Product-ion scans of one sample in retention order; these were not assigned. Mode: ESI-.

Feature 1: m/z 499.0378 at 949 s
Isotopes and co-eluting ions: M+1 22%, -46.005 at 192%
idx,Peak m/z,Abund [%]
1,61.0098,26
2,213.0136,14
3,302.2431,18
4,453.0327,100

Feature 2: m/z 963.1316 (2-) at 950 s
idx,Peak m/z,Abund [%]
1,202.5761,32
2,210.0170,73
3,227.2006,100
4,301.5010,23
5,410.0009,24
6,533.9742,24
7,704.0496,31
8,766.2234,23
9,1164.6987,30
10,1493.9045,30

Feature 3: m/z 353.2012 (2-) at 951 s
idx,Peak m/z,Abund [%]
1,61.0005,5
2,61.0035,5
3,96.9592,39
4,183.7565,3
5,216.9896,3
6,266.9852,4
7,332.9790,5
8,353.2008,100

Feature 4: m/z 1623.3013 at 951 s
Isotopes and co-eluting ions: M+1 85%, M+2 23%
idx,Peak m/z,Abund [%]
1,125.0615,39
2,241.0116,100
3,274.0623,46
4,349.1614,47
5,715.2222,40
6,1198.7096,59
7,1440.0426,49

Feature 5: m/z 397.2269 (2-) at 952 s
idx,Peak m/z,Abund [%]
1,60.8288,17
2,62.2658,9
3,74.8530,8
4,96.9590,44
5,129.7230,8
6,167.4883,8
7,177.7546,8
8,215.6721,47
9,290.9838,12
10,397.2270,100

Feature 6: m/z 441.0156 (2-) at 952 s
idx,Peak m/z,Abund [%]
1,59.5316,4
2,60.8257,7
3,61.0147,3
4,82.4370,4
5,96.9590,13
6,98.6785,4
7,215.6540,22
8,380.9918,4
9,421.0084,4
10,441.0165,100

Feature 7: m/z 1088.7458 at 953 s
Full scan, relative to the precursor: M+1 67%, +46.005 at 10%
idx,Peak m/z,Abund [%]
1,143.1181,60
2,155.0818,62
3,157.1333,28
4,186.1247,41
5,197.1288,100
6,256.2034,48
7,257.1613,31
8,302.1998,27
9,508.3505,43
10,1088.7450,67

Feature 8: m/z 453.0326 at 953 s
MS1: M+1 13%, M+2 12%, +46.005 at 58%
idx,Peak m/z,Abund [%]
1,52.9512,5
2,53.9959,5
3,101.0579,5
4,112.9839,6
5,143.0103,24
6,213.0138,66
7,216.8899,24
8,239.0097,9
9,304.1031,5
10,453.0337,100

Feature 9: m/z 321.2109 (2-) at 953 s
idx,Peak m/z,Abund [%]
1,60.8767,5
2,91.7589,3
3,96.9589,46
4,215.2906,9
5,215.3160,7
6,252.9899,4
7,254.9860,6
8,280.9840,5
9,300.9915,8
10,321.2102,100

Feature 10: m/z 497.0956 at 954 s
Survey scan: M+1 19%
idx,Peak m/z,Abund [%]
1,53.0431,6
2,137.0757,5
3,171.9832,10
4,195.0225,11
5,213.0140,100
6,217.1977,15
7,257.0049,10
8,497.0936,53

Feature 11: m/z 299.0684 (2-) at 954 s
idx,Peak m/z,Abund [%]
1,60.7117,5
2,116.9950,5
3,182.9867,7
4,213.0136,8
5,217.1948,17
6,232.9846,8
7,253.2521,5
8,257.0214,100
9,278.9841,44
10,299.0680,46

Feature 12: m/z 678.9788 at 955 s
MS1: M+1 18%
idx,Peak m/z,Abund [%]
1,136.1824,3
2,166.9917,100
3,177.8876,4
4,303.2888,4
5,314.9863,20
6,417.0885,5
7,678.9767,13

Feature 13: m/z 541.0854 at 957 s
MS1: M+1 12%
idx,Peak m/z,Abund [%]
1,61.0088,3
2,144.9646,4
3,195.0230,11
4,213.0139,81
5,231.0244,4
6,257.0043,6
7,321.1113,3
8,497.0960,100

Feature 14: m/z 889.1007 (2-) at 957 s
idx,Peak m/z,Abund [%]
1,199.1702,9
2,218.9408,17
3,227.2012,100
4,228.2045,12
5,652.3877,23
6,674.4055,11
7,766.9948,11
8,774.4923,16
9,774.9902,11
10,889.0952,15

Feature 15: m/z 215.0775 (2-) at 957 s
idx,Peak m/z,Abund [%]
1,56.6156,18
2,57.7251,17
3,60.6492,23
4,109.9104,19
5,128.9951,31
6,166.9916,51
7,182.8570,22
8,194.9866,100
9,195.0058,33
10,218.9342,44

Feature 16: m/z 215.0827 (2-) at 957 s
idx,Peak m/z,Abund [%]
1,60.6485,14
2,125.8713,15
3,128.9948,26
4,157.8633,15
5,166.9921,57
6,182.8586,23
7,194.9872,100
8,195.0057,17
9,218.9124,14
10,218.9319,27

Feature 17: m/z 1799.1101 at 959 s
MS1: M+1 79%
idx,Peak m/z,Abund [%]
1,137.4871,31
2,157.1654,29
3,158.9246,58
4,173.2014,36
5,217.9261,35
6,217.9474,100
7,267.5950,30
8,1784.5482,33

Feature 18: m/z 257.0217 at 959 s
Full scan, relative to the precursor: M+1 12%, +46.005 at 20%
idx,Peak m/z,Abund [%]
1,61.0014,10
2,61.0045,10
3,92.9948,8
4,140.9961,9
5,208.9836,8
6,213.0140,100
7,216.9894,30
8,217.9300,7
9,228.9871,14
10,236.9977,10

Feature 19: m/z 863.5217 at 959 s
idx,Peak m/z,Abund [%]
1,61.0045,66
2,114.1217,20
3,126.9710,24
4,213.0141,100
5,266.2370,24
6,302.1877,40
7,347.0097,23
8,706.4512,36

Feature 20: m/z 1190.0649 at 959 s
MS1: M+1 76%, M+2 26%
idx,Peak m/z,Abund [%]
1,92.0072,30
2,96.9291,35
3,302.2374,100
4,499.2843,36
5,706.5341,60

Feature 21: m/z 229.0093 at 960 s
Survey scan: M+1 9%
idx,Peak m/z,Abund [%]
1,229.0090,100

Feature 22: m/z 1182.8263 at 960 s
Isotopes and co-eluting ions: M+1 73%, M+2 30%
idx,Peak m/z,Abund [%]
1,128.8615,80
2,143.1185,94
3,149.1034,90
4,197.1284,93
5,275.8317,86
6,306.9699,73
7,316.9406,87
8,351.2332,79
9,402.7728,74
10,1182.8173,100

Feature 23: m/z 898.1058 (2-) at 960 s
idx,Peak m/z,Abund [%]
1,199.1697,24
2,227.2022,100
3,243.1958,24
4,371.2573,24
5,472.6379,30
6,490.2199,24
7,679.4017,49
8,1035.6510,41
9,1239.5911,23
10,1603.4486,27

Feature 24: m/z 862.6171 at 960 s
idx,Peak m/z,Abund [%]
1,61.0009,100
2,76.9570,45
3,127.1080,41
4,213.0142,48
5,258.7214,41

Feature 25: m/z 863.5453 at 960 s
idx,Peak m/z,Abund [%]
1,60.9996,100
2,197.9501,32
3,213.0132,93
4,302.1853,62
5,435.0240,48

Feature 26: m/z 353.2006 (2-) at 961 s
idx,Peak m/z,Abund [%]
1,60.7062,3
2,79.9563,3
3,96.9590,37
4,122.9746,4
5,217.3076,7
6,217.3329,4
7,266.9864,4
8,292.9845,4
9,312.9887,3
10,353.2001,100

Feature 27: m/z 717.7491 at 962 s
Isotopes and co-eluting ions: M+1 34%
idx,Peak m/z,Abund [%]
1,60.9982,100
2,69.0944,42
3,82.1050,50
4,126.8897,46
5,168.0053,46
6,358.3446,46
7,382.8920,46

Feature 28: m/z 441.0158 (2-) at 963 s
idx,Peak m/z,Abund [%]
1,60.7931,5
2,77.9904,5
3,84.7518,4
4,96.9590,15
5,147.6533,4
6,204.6583,4
7,216.0230,7
8,216.0474,13
9,420.9986,6
10,441.0158,100

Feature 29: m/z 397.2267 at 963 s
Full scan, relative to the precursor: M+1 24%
idx,Peak m/z,Abund [%]
1,61.0034,14
2,96.9589,48
3,117.0226,7
4,158.0343,7
5,184.0694,6
6,194.9025,6
7,302.1875,13
8,376.9955,10
9,397.2263,100

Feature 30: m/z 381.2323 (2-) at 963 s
idx,Peak m/z,Abund [%]
1,60.7769,16
2,63.4007,9
3,65.0081,10
4,96.9591,35
5,163.8638,9
6,216.1820,52
7,245.0765,10
8,340.9852,25
9,360.9904,14
10,381.2316,100

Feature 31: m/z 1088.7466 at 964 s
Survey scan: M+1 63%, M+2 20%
idx,Peak m/z,Abund [%]
1,143.1175,65
2,144.1017,30
3,155.0822,100
4,172.1279,33
5,186.1243,52
6,197.1294,92
7,256.2040,52
8,466.3193,31
9,675.0593,30
10,1088.7521,88

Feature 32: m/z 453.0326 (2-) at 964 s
idx,Peak m/z,Abund [%]
1,92.9952,6
2,97.0750,5
3,112.9845,7
4,141.5440,5
5,143.0102,26
6,159.9633,6
7,213.0140,48
8,217.2009,19
9,420.3641,6
10,453.0340,100

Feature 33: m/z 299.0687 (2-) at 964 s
idx,Peak m/z,Abund [%]
1,61.0016,12
2,213.0134,9
3,228.9883,6
4,232.9837,7
5,238.9933,7
6,253.2526,6
7,257.0214,100
8,258.9993,8
9,278.9844,59
10,299.0693,46

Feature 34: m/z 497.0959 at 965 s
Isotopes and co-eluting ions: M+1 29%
idx,Peak m/z,Abund [%]
1,133.0529,5
2,171.9828,6
3,181.7948,5
4,213.0139,100
5,231.0250,6
6,257.0035,10
7,310.9707,5
8,376.9774,5
9,473.0668,6
10,497.0938,60

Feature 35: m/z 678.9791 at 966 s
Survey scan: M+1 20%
idx,Peak m/z,Abund [%]
1,61.0101,7
2,127.0710,4
3,166.9918,100
4,281.0067,5
5,302.2443,5
6,314.9865,21
7,678.9845,12

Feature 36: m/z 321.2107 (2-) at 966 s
idx,Peak m/z,Abund [%]
1,60.8774,4
2,96.9589,47
3,215.2804,14
4,215.3059,6
5,254.9858,6
6,260.9960,4
7,280.9818,4
8,300.9911,9
9,302.1954,3
10,321.2103,100

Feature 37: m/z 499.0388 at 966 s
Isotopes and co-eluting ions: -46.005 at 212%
idx,Peak m/z,Abund [%]
1,96.0423,12
2,123.0782,12
3,213.0149,18
4,215.2731,62
5,348.2979,10
6,413.1443,13
7,447.2653,13
8,453.0343,100
9,478.9980,11

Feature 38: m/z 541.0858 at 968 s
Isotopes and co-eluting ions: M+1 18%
idx,Peak m/z,Abund [%]
1,61.0081,5
2,125.8650,3
3,134.9730,3
4,195.0233,10
5,213.0140,78
6,257.0053,6
7,302.1917,5
8,391.9509,3
9,497.0952,100
10,537.3251,3

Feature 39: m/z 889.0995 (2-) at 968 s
idx,Peak m/z,Abund [%]
1,199.1700,16
2,218.9304,20
3,227.2011,100
4,228.2050,10
5,603.3065,8
6,652.3939,10
7,652.8925,14
8,766.4918,13
9,774.9992,9
10,889.0901,16

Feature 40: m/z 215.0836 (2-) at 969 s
idx,Peak m/z,Abund [%]
1,61.0059,37
2,116.9946,19
3,125.8722,19
4,128.9946,32
5,153.1272,18
6,166.9918,52
7,175.0005,18
8,182.8588,28
9,194.9866,100
10,195.0050,19

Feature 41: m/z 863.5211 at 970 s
idx,Peak m/z,Abund [%]
1,61.0091,82
2,117.9784,44
3,129.9351,47
4,213.0145,100
5,302.1888,98
6,535.7175,52
7,535.8182,44
8,707.0731,49
9,792.4099,50

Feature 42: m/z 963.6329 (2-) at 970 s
idx,Peak m/z,Abund [%]
1,210.0170,100
2,210.7548,27
3,216.6194,27
4,216.6393,93
5,227.2017,95
6,302.2305,30
7,358.5056,22
8,768.8161,23
9,963.6187,31
10,1727.4160,23

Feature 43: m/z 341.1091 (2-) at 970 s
idx,Peak m/z,Abund [%]
1,59.0126,61
2,61.0032,20
3,71.0125,32
4,89.0233,100
5,101.0233,31
6,113.0232,16
7,119.0339,33
8,280.9855,19
9,300.9897,21
10,320.9956,20

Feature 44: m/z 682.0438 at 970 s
idx,Peak m/z,Abund [%]
1,60.9987,70
2,100.8895,35
3,139.9604,29
4,213.0148,44
5,453.0334,100

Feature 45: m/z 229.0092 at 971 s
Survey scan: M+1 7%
idx,Peak m/z,Abund [%]
1,229.0090,100

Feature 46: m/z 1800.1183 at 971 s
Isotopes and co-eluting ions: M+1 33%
idx,Peak m/z,Abund [%]
1,152.5535,50
2,173.0620,47
3,179.0330,50
4,187.8152,44
5,302.1625,44
6,302.1797,64
7,402.6851,49
8,524.0238,69
9,1490.2751,54
10,1800.1318,100

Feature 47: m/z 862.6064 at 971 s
idx,Peak m/z,Abund [%]
1,61.0096,100
2,213.0140,71
3,631.4340,57
4,726.8247,68

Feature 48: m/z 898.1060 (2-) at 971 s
idx,Peak m/z,Abund [%]
1,147.1359,22
2,148.6304,21
3,158.9248,28
4,227.2019,100
5,490.2240,28
6,683.0182,25
7,1039.6194,28
8,1255.5868,26

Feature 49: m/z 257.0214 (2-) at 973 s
idx,Peak m/z,Abund [%]
1,51.1535,6
2,61.0026,17
3,104.5933,7
4,153.5662,7
5,213.0141,100
6,216.9896,25
7,228.9896,10
8,236.9979,11
9,240.3500,7
10,257.0212,39

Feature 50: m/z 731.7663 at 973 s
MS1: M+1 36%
idx,Peak m/z,Abund [%]
1,60.9974,74
2,61.0004,100
3,267.0610,57
4,360.8797,62

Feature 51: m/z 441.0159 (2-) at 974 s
idx,Peak m/z,Abund [%]
1,59.6089,3
2,60.7084,5
3,61.2832,4
4,70.4423,4
5,96.9587,11
6,217.3091,7
7,217.3332,6
8,379.7812,4
9,429.6690,4
10,441.0165,100

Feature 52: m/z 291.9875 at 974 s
idx,Peak m/z,Abund [%]
1,61.8977,2
2,126.8846,2
3,204.1350,2
4,228.0249,98
5,291.9870,100

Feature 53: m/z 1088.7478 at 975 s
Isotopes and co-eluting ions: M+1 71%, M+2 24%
idx,Peak m/z,Abund [%]
1,101.0711,30
2,143.1186,45
3,155.0821,60
4,186.1245,37
5,197.1292,100
6,256.2029,48
7,299.2112,34
8,508.3549,40
9,893.6220,41
10,1088.7419,42

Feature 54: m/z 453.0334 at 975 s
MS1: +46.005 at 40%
idx,Peak m/z,Abund [%]
1,61.0030,9
2,92.9941,5
3,101.0121,5
4,112.9849,8
5,143.0107,21
6,213.0144,48
7,239.0123,7
8,423.3778,7
9,453.0342,100

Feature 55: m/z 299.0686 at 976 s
idx,Peak m/z,Abund [%]
1,52.9879,4
2,61.0083,10
3,213.0133,7
4,232.9852,7
5,238.9925,6
6,253.2539,7
7,257.0211,100
8,258.9998,7
9,278.9840,48
10,299.0680,53

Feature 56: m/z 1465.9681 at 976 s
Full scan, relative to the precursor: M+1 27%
idx,Peak m/z,Abund [%]
1,126.8484,64
2,133.0862,56
3,172.7946,70
4,249.8968,56
5,503.1161,74
6,614.7537,76
7,709.3751,100
8,768.9525,70
9,883.0320,64

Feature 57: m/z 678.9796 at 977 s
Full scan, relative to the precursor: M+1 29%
idx,Peak m/z,Abund [%]
1,52.9664,4
2,61.0088,5
3,61.0119,7
4,166.9920,100
5,314.9875,17
6,348.3134,5
7,464.0674,5
8,566.1979,5
9,645.7407,4
10,678.9804,10

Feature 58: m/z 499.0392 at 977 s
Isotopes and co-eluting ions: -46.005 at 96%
idx,Peak m/z,Abund [%]
1,116.1250,12
2,121.8685,9
3,216.8918,44
4,293.2372,9
5,315.3464,9
6,453.0326,100
7,467.3799,9

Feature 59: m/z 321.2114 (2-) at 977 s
idx,Peak m/z,Abund [%]
1,95.6401,3
2,96.9591,42
3,172.8652,3
4,216.8764,10
5,252.9901,5
6,254.9870,9
7,280.9841,3
8,300.9910,8
9,321.2110,100
10,326.8771,3

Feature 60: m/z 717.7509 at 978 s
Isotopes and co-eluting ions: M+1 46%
idx,Peak m/z,Abund [%]
1,165.2122,26
2,181.0392,30
3,212.0236,29
4,216.0248,61
5,216.0500,100

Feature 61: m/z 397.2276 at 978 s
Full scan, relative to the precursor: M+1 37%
idx,Peak m/z,Abund [%]
1,61.0013,12
2,61.0044,11
3,96.9592,38
4,212.8688,6
5,336.9859,9
6,356.9785,7
7,376.9828,7
8,397.2260,100

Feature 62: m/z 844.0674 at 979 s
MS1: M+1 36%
idx,Peak m/z,Abund [%]
1,59.9969,39
2,60.9980,100
3,61.0010,71
4,703.3083,60

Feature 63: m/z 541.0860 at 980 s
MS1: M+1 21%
idx,Peak m/z,Abund [%]
1,61.0065,3
2,61.0095,4
3,124.0047,3
4,144.9634,4
5,195.0238,8
6,213.0139,74
7,221.2156,3
8,257.0051,5
9,497.0955,100

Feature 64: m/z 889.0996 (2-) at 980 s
idx,Peak m/z,Abund [%]
1,199.1697,12
2,218.9370,20
3,227.2011,100
4,228.2048,12
5,253.8985,9
6,652.3916,19
7,652.8878,14
8,746.5551,9
9,889.1000,23
10,1623.4954,11

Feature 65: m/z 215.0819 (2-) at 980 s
idx,Peak m/z,Abund [%]
1,61.0009,16
2,61.0038,15
3,125.8725,27
4,128.9951,25
5,136.8738,12
6,153.1279,15
7,166.9922,56
8,182.8585,17
9,194.9870,100
10,195.0054,24

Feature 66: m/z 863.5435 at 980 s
idx,Peak m/z,Abund [%]
1,60.9991,81
2,161.9186,33
3,213.0136,100
4,293.7392,37
5,302.2349,60
6,571.9182,38
7,632.6609,42
8,645.3427,38

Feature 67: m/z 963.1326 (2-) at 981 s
idx,Peak m/z,Abund [%]
1,210.0167,100
2,225.1849,28
3,226.7187,23
4,227.2013,94
5,262.5000,23
6,302.1879,43
7,849.0271,39

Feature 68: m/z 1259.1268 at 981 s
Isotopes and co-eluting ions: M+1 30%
idx,Peak m/z,Abund [%]
1,112.9674,80
2,394.7928,82
3,440.7653,84
4,1019.8705,100

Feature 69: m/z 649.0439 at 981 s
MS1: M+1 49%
idx,Peak m/z,Abund [%]
1,102.0666,14
2,103.9301,11
3,181.2057,13
4,324.1343,14
5,435.0255,26
6,444.5365,17
7,649.0471,100

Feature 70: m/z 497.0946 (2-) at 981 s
idx,Peak m/z,Abund [%]
1,60.8764,12
2,69.1337,6
3,171.9831,8
4,195.0240,11
5,213.0143,100
6,215.2773,14
7,215.3037,28
8,226.9106,6
9,257.0052,10
10,497.0970,58

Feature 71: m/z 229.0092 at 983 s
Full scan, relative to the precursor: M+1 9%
idx,Peak m/z,Abund [%]
1,229.0091,100

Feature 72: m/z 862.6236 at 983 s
idx,Peak m/z,Abund [%]
1,61.0087,100
2,66.9859,43
3,123.0040,47
4,304.0869,44
5,512.5739,45

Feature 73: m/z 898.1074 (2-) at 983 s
idx,Peak m/z,Abund [%]
1,158.9254,28
2,227.2010,100
3,243.1959,23
4,302.1863,31
5,490.2237,27
6,679.4059,37
7,703.6428,24
8,783.9962,36
9,1017.6300,24
10,1098.9606,25

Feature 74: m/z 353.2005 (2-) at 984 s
idx,Peak m/z,Abund [%]
1,61.0018,3
2,96.9590,23
3,152.5599,2
4,165.4167,2
5,266.9860,3
6,293.1794,3
7,302.2414,3
8,312.9872,2
9,332.9885,2
10,353.2005,100

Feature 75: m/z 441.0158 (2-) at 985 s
idx,Peak m/z,Abund [%]
1,60.6810,6
2,73.3525,4
3,74.4114,4
4,74.6414,4
5,90.4378,4
6,96.9589,14
7,162.2527,4
8,217.9398,11
9,441.0161,100

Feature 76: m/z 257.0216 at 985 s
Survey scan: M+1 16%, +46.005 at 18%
idx,Peak m/z,Abund [%]
1,109.9833,7
2,136.9878,7
3,209.0032,10
4,213.0142,100
5,213.0368,9
6,216.9901,26
7,217.0205,21
8,221.8427,7
9,228.9884,13
10,236.9980,16

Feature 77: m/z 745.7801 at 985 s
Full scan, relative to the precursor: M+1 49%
idx,Peak m/z,Abund [%]
1,53.9311,45
2,57.0646,47
3,60.9984,100
4,138.9702,41

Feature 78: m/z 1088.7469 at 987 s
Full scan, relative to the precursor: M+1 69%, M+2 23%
idx,Peak m/z,Abund [%]
1,101.0713,39
2,143.1181,51
3,155.0819,77
4,186.1248,42
5,197.1292,100
6,256.2041,39
7,257.1623,33
8,508.3531,26
9,893.6255,37
10,1088.7369,32

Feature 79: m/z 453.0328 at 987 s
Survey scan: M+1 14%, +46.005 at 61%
idx,Peak m/z,Abund [%]
1,61.0089,6
2,61.0123,11
3,64.8849,6
4,92.9947,7
5,112.9844,7
6,143.0106,19
7,213.0141,54
8,216.8916,6
9,325.8294,5
10,453.0336,100

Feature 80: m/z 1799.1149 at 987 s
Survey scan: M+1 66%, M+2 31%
idx,Peak m/z,Abund [%]
1,128.2479,35
2,158.1136,38
3,158.9241,100
4,1031.5834,38

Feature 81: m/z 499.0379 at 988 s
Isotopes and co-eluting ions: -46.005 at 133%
idx,Peak m/z,Abund [%]
1,83.9077,9
2,213.0146,12
3,403.4829,10
4,453.0319,100

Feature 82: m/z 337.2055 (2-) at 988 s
idx,Peak m/z,Abund [%]
1,60.7418,5
2,96.9590,37
3,116.9952,4
4,216.6561,6
5,216.6818,13
6,266.9876,6
7,276.9911,4
8,296.9948,4
9,316.9796,16
10,337.2065,100

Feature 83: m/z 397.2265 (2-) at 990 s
idx,Peak m/z,Abund [%]
1,61.0006,8
2,61.0037,10
3,96.9590,38
4,216.0327,14
5,290.9854,11
6,302.1715,8
7,336.1763,7
8,356.9912,7
9,376.9924,10
10,397.2257,100

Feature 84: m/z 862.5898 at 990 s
idx,Peak m/z,Abund [%]
1,61.0018,76
2,156.0180,43
3,213.0141,100
4,244.9630,40
5,571.8475,38
6,735.1585,42
7,798.4143,37

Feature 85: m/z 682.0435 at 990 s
idx,Peak m/z,Abund [%]
1,60.9999,58
2,81.0319,33
3,213.0138,68
4,440.8900,40
5,453.0320,100
6,584.9882,37
7,682.0393,55

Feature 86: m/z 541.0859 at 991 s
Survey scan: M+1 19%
idx,Peak m/z,Abund [%]
1,61.0083,5
2,195.0237,13
3,213.0139,83
4,231.0246,3
5,257.0035,3
6,497.0954,100

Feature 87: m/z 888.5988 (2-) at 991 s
idx,Peak m/z,Abund [%]
1,166.0980,16
2,199.1689,21
3,227.2007,100
4,527.9058,17
5,652.3934,20
6,672.3687,19
7,774.4933,26
8,888.5916,21
9,902.1391,15
10,965.4230,16

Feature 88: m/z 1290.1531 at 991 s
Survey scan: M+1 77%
idx,Peak m/z,Abund [%]
1,217.2060,100
2,419.4233,26
3,476.9112,27
4,645.5037,27
5,698.2467,30

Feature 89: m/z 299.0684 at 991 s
idx,Peak m/z,Abund [%]
1,61.0064,8
2,116.9950,6
3,172.9161,6
4,213.0140,10
5,253.2543,6
6,256.0262,5
7,257.0214,100
8,259.0005,9
9,278.9850,55
10,299.0693,51

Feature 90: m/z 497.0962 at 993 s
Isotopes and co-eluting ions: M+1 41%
idx,Peak m/z,Abund [%]
1,171.9828,7
2,195.0237,9
3,212.9922,8
4,213.0139,100
5,216.8762,9
6,216.9001,8
7,257.0053,8
8,483.4975,4
9,486.7986,4
10,497.0970,55

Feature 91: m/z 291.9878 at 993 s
idx,Peak m/z,Abund [%]
1,124.1358,2
2,157.1282,2
3,228.0249,100
4,291.9872,100

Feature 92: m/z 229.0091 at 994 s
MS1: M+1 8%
idx,Peak m/z,Abund [%]
1,229.0090,100

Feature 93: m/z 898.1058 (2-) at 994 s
idx,Peak m/z,Abund [%]
1,158.9249,24
2,167.6085,17
3,227.2012,100
4,228.8729,22
5,266.9201,17
6,415.6605,18
7,438.3659,21
8,679.4078,35
9,869.9459,19
10,1663.2150,21

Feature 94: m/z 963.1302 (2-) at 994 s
idx,Peak m/z,Abund [%]
1,210.0170,100
2,227.2012,100
3,461.9377,30
4,685.3419,38
5,709.9803,49
6,778.1955,31
7,1092.6119,33

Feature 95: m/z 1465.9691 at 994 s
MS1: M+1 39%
idx,Peak m/z,Abund [%]
1,140.4542,33
2,302.1896,100
3,312.2109,27
4,710.1022,36

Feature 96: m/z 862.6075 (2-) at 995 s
idx,Peak m/z,Abund [%]
1,60.9990,100
2,64.1067,48
3,67.2606,43
4,68.8025,47
5,170.6110,55
6,182.3199,47
7,213.0137,97
8,279.8397,47
9,361.8764,47
10,579.9490,48

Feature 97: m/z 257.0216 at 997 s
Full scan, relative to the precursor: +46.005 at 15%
idx,Peak m/z,Abund [%]
1,59.0126,7
2,61.0029,10
3,89.8660,6
4,117.9766,6
5,131.8387,6
6,213.0139,100
7,216.9897,28
8,228.9887,10
9,236.9955,10
10,257.0210,47

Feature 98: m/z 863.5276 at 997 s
idx,Peak m/z,Abund [%]
1,105.9436,55
2,144.1563,44
3,213.0140,100
4,320.8146,51

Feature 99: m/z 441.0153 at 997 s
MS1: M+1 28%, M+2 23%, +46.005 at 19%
idx,Peak m/z,Abund [%]
1,61.0065,7
2,96.9590,14
3,105.0969,3
4,163.9345,5
5,278.3084,4
6,302.1820,8
7,325.2803,4
8,420.9949,6
9,441.0165,100

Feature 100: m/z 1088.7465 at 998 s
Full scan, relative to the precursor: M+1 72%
idx,Peak m/z,Abund [%]
1,143.1180,43
2,155.0829,46
3,183.1128,30
4,186.1242,35
5,197.1290,100
6,256.2034,48
7,450.4212,23
8,561.1947,25
9,820.0226,28
10,1088.7377,51

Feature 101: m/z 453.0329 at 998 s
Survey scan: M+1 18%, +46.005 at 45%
idx,Peak m/z,Abund [%]
1,92.9949,5
2,112.9848,12
3,143.0105,23
4,213.0139,38
5,335.0353,5
6,370.0207,5
7,429.9302,5
8,453.0345,100

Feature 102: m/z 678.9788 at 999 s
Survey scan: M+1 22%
idx,Peak m/z,Abund [%]
1,61.0097,4
2,78.9118,4
3,166.9917,100
4,272.1521,3
5,302.1834,6
6,314.9874,17
7,343.7548,4
8,396.4389,4
9,538.3606,4
10,678.9816,9

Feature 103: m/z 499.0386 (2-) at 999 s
idx,Peak m/z,Abund [%]
1,51.4364,12
2,60.8764,17
3,63.1408,13
4,95.3363,13
5,213.0125,17
6,215.2822,89
7,300.2008,12
8,343.3073,12
9,453.0332,100
10,508.3148,12

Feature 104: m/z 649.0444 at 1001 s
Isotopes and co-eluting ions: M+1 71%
idx,Peak m/z,Abund [%]
1,61.0117,37
2,145.9671,16
3,323.2694,19
4,435.0197,27
5,492.2724,21
6,649.0447,100

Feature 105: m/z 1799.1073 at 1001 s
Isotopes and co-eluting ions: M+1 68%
idx,Peak m/z,Abund [%]
1,158.9240,64
2,203.6979,21
3,216.0461,100
4,302.1951,29
5,574.5305,21
6,672.2664,20
7,1075.5562,27
8,1076.7351,24
9,1799.1071,41

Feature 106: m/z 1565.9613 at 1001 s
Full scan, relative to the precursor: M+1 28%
idx,Peak m/z,Abund [%]
1,113.7842,64
2,123.4465,52
3,281.5287,70
4,389.7471,57
5,397.4843,62
6,397.8281,59
7,482.7336,60
8,711.4747,100
9,999.4083,71
10,1300.1812,69

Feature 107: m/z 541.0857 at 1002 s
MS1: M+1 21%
idx,Peak m/z,Abund [%]
1,61.0087,4
2,144.9636,3
3,166.8542,2
4,195.0233,8
5,213.0140,74
6,257.0046,6
7,302.1887,6
8,308.8076,3
9,497.0956,100

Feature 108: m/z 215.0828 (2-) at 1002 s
idx,Peak m/z,Abund [%]
1,61.0071,29
2,94.9237,21
3,109.2112,18
4,116.9951,27
5,125.8729,27
6,128.9951,26
7,153.1272,19
8,166.9917,85
9,194.9879,100
10,195.0059,29

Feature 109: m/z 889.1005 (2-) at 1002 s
idx,Peak m/z,Abund [%]
1,159.5615,11
2,199.1705,12
3,218.9247,19
4,218.9465,14
5,227.2012,100
6,228.2054,12
7,492.5906,10
8,652.8953,12
9,774.4922,18
10,774.9973,22

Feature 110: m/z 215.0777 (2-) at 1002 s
idx,Peak m/z,Abund [%]
1,66.6863,21
2,94.1698,21
3,125.8721,54
4,128.9947,43
5,153.1267,30
6,166.9916,70
7,172.5673,20
8,194.9865,100
9,195.0065,51
10,218.9287,56

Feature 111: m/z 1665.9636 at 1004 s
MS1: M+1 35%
idx,Peak m/z,Abund [%]
1,217.2607,49
2,223.3666,49
3,247.3174,53
4,267.6951,57
5,297.9619,55
6,302.1925,100
7,388.1732,54
8,453.0293,53
9,513.2867,56
10,1416.6539,62

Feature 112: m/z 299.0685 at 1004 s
idx,Peak m/z,Abund [%]
1,206.0933,5
2,213.0140,9
3,217.1977,18
4,232.9836,7
5,250.9921,6
6,253.2538,9
7,257.0215,100
8,258.9996,6
9,278.9844,47
10,299.0678,47

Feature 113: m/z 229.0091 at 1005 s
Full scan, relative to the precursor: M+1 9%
idx,Peak m/z,Abund [%]
1,229.0090,100

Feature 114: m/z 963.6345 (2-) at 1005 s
idx,Peak m/z,Abund [%]
1,201.0084,14
2,201.3309,15
3,210.0168,71
4,216.8892,68
5,225.1864,23
6,227.2014,100
7,595.3659,15
8,673.9316,15
9,849.0380,22
10,1807.4624,18

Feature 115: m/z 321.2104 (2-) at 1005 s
idx,Peak m/z,Abund [%]
1,61.0075,5
2,61.0105,3
3,96.9589,48
4,106.3003,3
5,171.7068,2
6,252.9889,3
7,254.9850,7
8,300.9915,8
9,321.2103,100

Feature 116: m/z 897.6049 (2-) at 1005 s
idx,Peak m/z,Abund [%]
1,130.4589,24
2,179.6629,21
3,227.2015,100
4,261.8968,21
5,445.3298,23
6,679.4080,53
7,703.9243,29
8,1120.2212,29
9,1186.4045,27

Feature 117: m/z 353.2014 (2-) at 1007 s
idx,Peak m/z,Abund [%]
1,61.0008,3
2,61.0037,4
3,96.9589,31
4,145.4164,3
5,266.9866,3
6,293.1782,3
7,312.9915,5
8,332.9837,3
9,353.2007,100
10,365.7409,3

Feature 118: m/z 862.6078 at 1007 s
idx,Peak m/z,Abund [%]
1,73.8895,48
2,207.2621,55
3,213.0131,100
4,683.4042,58

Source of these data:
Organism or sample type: Mus musculus
Acquired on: Thermo Q Exactive HF-X Orbitrap
Extract: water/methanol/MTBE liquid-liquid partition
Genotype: p53 K316P mutant
Material: liver
Strain: C57BL/6J
Method: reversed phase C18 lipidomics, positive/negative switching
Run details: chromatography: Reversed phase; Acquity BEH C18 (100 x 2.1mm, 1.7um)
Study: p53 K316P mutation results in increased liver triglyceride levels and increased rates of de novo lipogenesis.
